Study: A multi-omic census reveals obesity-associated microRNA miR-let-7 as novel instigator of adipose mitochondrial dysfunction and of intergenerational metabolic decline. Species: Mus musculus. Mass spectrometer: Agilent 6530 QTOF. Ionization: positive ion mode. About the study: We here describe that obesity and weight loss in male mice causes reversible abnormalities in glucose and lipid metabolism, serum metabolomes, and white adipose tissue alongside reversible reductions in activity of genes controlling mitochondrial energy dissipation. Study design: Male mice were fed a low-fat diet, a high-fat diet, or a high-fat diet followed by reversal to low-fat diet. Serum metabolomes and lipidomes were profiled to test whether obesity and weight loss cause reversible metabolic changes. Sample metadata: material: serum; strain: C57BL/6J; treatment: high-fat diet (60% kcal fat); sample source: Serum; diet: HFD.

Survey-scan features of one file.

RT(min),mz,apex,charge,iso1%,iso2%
7.24,444.325,9.4e2,-,-,-
7.24,896.475,7.8e2,1,53,-
7.24,766.524,7.4e2,-,-,-
7.24,484.382,1.5e3,-,-,-
7.24,258.241,1.1e3,-,-,-
7.25,440.358,2.3e3,-,-,-
7.25,379.258,1.9e3,-,-,-
7.25,185.083,1.1e3,-,-,-
7.25,124.087,7.4e2,-,-,-
7.25,362.225,4.2e3,-,-,-
7.25,406.278,2.3e3,-,-,-
7.25,352.325,2.1e3,-,-,-
7.25,259.156,1.9e3,-,-,-
7.25,743.421,1.3e3,-,-,-
7.25,129.018,1.1e3,-,-,-
7.25,368.429,6.9e2,-,-,-
7.26,401.289,2.4e3,-,-,-
7.26,445.317,1.3e3,1,37,-
7.26,352.320,2.0e3,-,-,-
7.26,291.253,8.3e2,-,-,-
7.26,664.457,7.8e2,-,-,-
7.27,313.237,2.4e3,-,-,-
7.27,455.310,1.1e3,-,-,-
7.27,341.281,7.7e2,-,-,-
7.27,281.170,7.5e2,-,-,-
7.27,357.261,2.4e3,-,-,-
7.27,417.291,1.2e3,-,-,-
7.27,342.375,1.1e3,-,-,-
7.27,143.958,8.7e2,-,-,-
7.27,276.165,7.6e2,-,-,-
7.29,184.985,2.6e3,-,-,-
7.29,860.607,2.2e3,1,37,-
7.29,100.156,1.6e3,-,-,-
7.29,485.195,1.1e3,-,-,-
7.29,273.168,9.2e2,-,-,-
7.29,186.980,8.7e2,-,-,-
7.29,118.084,8.5e2,-,-,-
7.29,90.934,7.9e2,-,-,-
7.29,114.067,1.5e3,-,-,-
7.29,122.093,1.5e3,-,-,-
7.29,65.019,9.1e2,-,-,-
7.30,379.254,1.1e3,-,-,-
7.30,143.960,7.9e2,-,-,-
7.30,205.087,4.2e3,-,-,-
7.30,422.327,9.9e2,-,-,-
7.30,243.133,9.8e2,-,-,-
7.30,426.312,9.4e2,-,-,-
7.30,304.298,8.0e2,-,-,-
7.31,410.347,1.3e3,-,-,-
7.31,405.293,6.9e2,-,-,-
7.31,406.202,1.8e3,-,-,-
7.31,455.309,1.0e3,-,-,-
7.31,100.184,9.1e2,-,-,-
7.31,271.153,7.7e2,-,-,-
7.32,145.080,1.4e3,-,-,-
7.32,415.298,1.4e3,-,-,-
7.32,103.131,9.1e2,-,-,-
7.32,147.985,8.2e2,-,-,-
7.32,366.319,1.1e3,-,-,-
7.33,371.275,1.4e3,-,-,-
7.33,261.134,1.1e3,-,-,-
7.33,896.466,9.5e2,1,47,-
7.34,256.300,3.6e3,1,24,-
7.34,352.337,1.3e3,-,-,-
7.34,447.345,1.7e3,-,-,-
7.34,114.067,1.1e3,-,-,-
7.34,145.109,7.8e2,-,-,-
7.35,158.964,1.0e3,-,-,-
7.35,319.222,9.4e2,-,-,-
7.35,480.232,1.1e3,-,-,-
7.35,158.152,1.1e3,-,-,-
7.36,417.299,1.5e3,-,-,-
7.36,497.338,1.1e3,-,-,-
7.36,261.130,1.1e3,-,-,-
7.36,182.191,1.1e3,-,-,-
7.36,294.175,8.1e2,-,-,-
7.36,341.358,7.4e2,-,-,-
7.37,391.282,1.1e3,-,-,-
7.37,457.272,4.3e3,-,-,-
7.37,901.420,2.8e3,1,52,-
7.37,896.467,1.3e3,1,74,28
7.37,917.399,1.2e3,1,58,-
7.37,900.441,7.3e2,-,-,-
7.38,978.607,9.3e2,1,66,-
7.38,147.077,7.0e2,-,-,-
7.38,275.166,4.2e3,-,-,-
7.38,860.597,2.3e3,1,37,-
7.38,379.260,9.8e2,-,-,-
7.38,501.164,7.8e2,-,-,-
7.39,293.175,3.4e3,-,-,-
7.39,227.127,1.8e3,-,-,-
7.39,319.225,9.8e2,-,-,-
7.39,297.245,7.6e2,-,-,-
7.39,570.593,7.2e2,-,-,-
7.40,229.270,7.5e2,-,-,-
7.40,340.359,1.7e3,-,-,-
7.40,723.507,7.4e2,-,-,-
7.41,339.269,8.2e2,-,-,-
7.41,147.985,7.0e2,-,-,-
7.41,496.335,2.1e3,-,-,-
7.41,276.166,9.7e2,-,-,-
7.42,182.189,1.2e3,-,-,-
7.42,663.451,9.1e2,-,-,-
7.42,389.229,8.8e2,-,-,-
7.42,384.276,8.1e2,-,-,-
7.42,428.301,7.2e2,-,-,-
7.42,369.121,2.6e3,-,-,-
7.42,518.318,1.3e3,-,-,-
7.42,485.187,1.2e3,-,-,-
7.42,544.340,1.0e3,-,-,-
7.42,124.086,8.9e2,-,-,-
7.43,898.605,1.2e3,-,-,-
7.43,941.704,7.9e2,1,65,-
7.43,227.124,1.6e3,-,-,-
7.43,270.242,1.2e3,-,-,-
7.43,899.596,8.8e2,-,-,-
7.43,459.263,7.2e2,-,-,-
7.44,422.322,1.6e3,-,-,-
7.44,922.996,9.9e2,-,-,-
7.45,522.351,2.4e3,-,-,-
7.45,544.332,1.4e3,1,46,-
7.45,501.157,8.8e2,-,-,-
7.45,405.294,8.8e2,-,-,-
7.45,854.574,4.2e3,1,49,24
7.45,184.985,1.2e3,-,-,-
7.45,294.181,1.1e3,-,-,-
7.46,121.140,1.2e3,-,-,-
7.46,114.066,9.3e2,-,-,-
7.46,875.503,7.4e2,-,-,-
7.46,100.156,1.3e3,-,-,-
7.46,391.283,1.1e3,-,-,-
7.46,901.438,7.7e2,-,-,-
7.47,815.504,2.8e3,1,61,24
7.47,831.475,1.7e3,1,47,24
7.47,434.333,1.4e3,1,28,-
7.47,861.595,8.3e2,-,-,-
7.47,128.150,8.0e2,-,-,-
7.47,815.515,2.7e3,1,63,25
7.47,443.304,2.0e3,-,-,-
7.47,523.357,1.1e3,-,-,-
7.48,859.587,3.7e3,-,-,-
7.48,787.449,1.6e3,-,-,-
7.48,145.982,1.5e3,-,-,-
7.48,831.490,1.3e3,1,64,32
7.48,355.249,9.4e2,-,-,-
7.48,257.300,7.6e2,-,-,-
7.48,90.976,2.7e3,-,-,-
7.48,443.300,2.3e3,-,-,-
7.48,135.000,7.1e2,-,-,-
7.49,787.457,2.2e3,1,45,21
7.49,145.075,1.2e3,-,-,-
7.50,455.306,1.2e3,-,-,-
7.50,788.455,1.0e3,1,47,-
7.50,59.061,9.2e2,-,-,-
7.50,560.373,7.2e2,-,-,-
7.50,145.114,7.0e2,-,-,-
7.50,485.194,1.1e3,1,33,-
7.51,727.449,3.7e3,1,38,-
7.51,743.429,1.9e3,1,45,30
7.51,685.426,8.2e2,-,-,-
7.51,339.268,7.2e2,-,-,-
7.52,256.300,3.3e3,-,-,-
7.52,727.459,3.1e3,1,45,17
7.52,217.103,1.3e3,-,-,-
7.52,458.344,7.5e2,-,-,-
7.52,150.027,8.6e2,-,-,-
7.53,683.430,2.9e3,1,35,27
7.53,226.950,2.2e3,-,-,-
7.53,699.400,1.3e3,-,-,-
7.53,341.283,1.1e3,-,-,-
7.53,640.413,9.4e2,-,-,-
7.53,501.166,7.8e2,-,-,-
7.54,340.361,1.7e3,-,-,-
7.54,406.202,1.6e3,-,-,-
7.54,655.383,1.4e3,-,-,-
7.54,472.322,1.2e3,-,-,-
7.54,257.304,8.3e2,-,-,-
7.54,923.015,8.3e2,-,-,-
7.54,276.170,8.3e2,-,-,-
7.54,664.446,7.2e2,-,-,-
7.54,441.188,3.4e3,-,-,-
7.54,894.476,1.7e3,-,-,-
7.54,342.371,1.4e3,-,-,-
7.54,217.106,1.1e3,-,-,-
7.55,635.450,3.0e3,1,28,-
7.55,639.399,2.4e3,1,44,-
7.55,417.299,1.3e3,1,35,-
7.55,895.492,1.2e3,-,-,-
7.55,405.288,8.8e2,-,-,-
7.55,596.384,8.6e2,-,-,-
7.55,428.304,8.1e2,-,-,-
7.56,228.266,3.9e3,-,-,-
7.56,122.053,2.1e3,-,-,-
7.56,496.339,9.0e2,-,-,-
7.56,1036.640,9.0e2,-,-,-
7.56,766.520,3.0e3,-,-,-
7.56,916.412,1.4e3,1,39,-
7.56,100.155,1.3e3,-,-,-
7.56,901.423,9.8e2,1,47,-
7.56,304.294,7.1e2,-,-,-
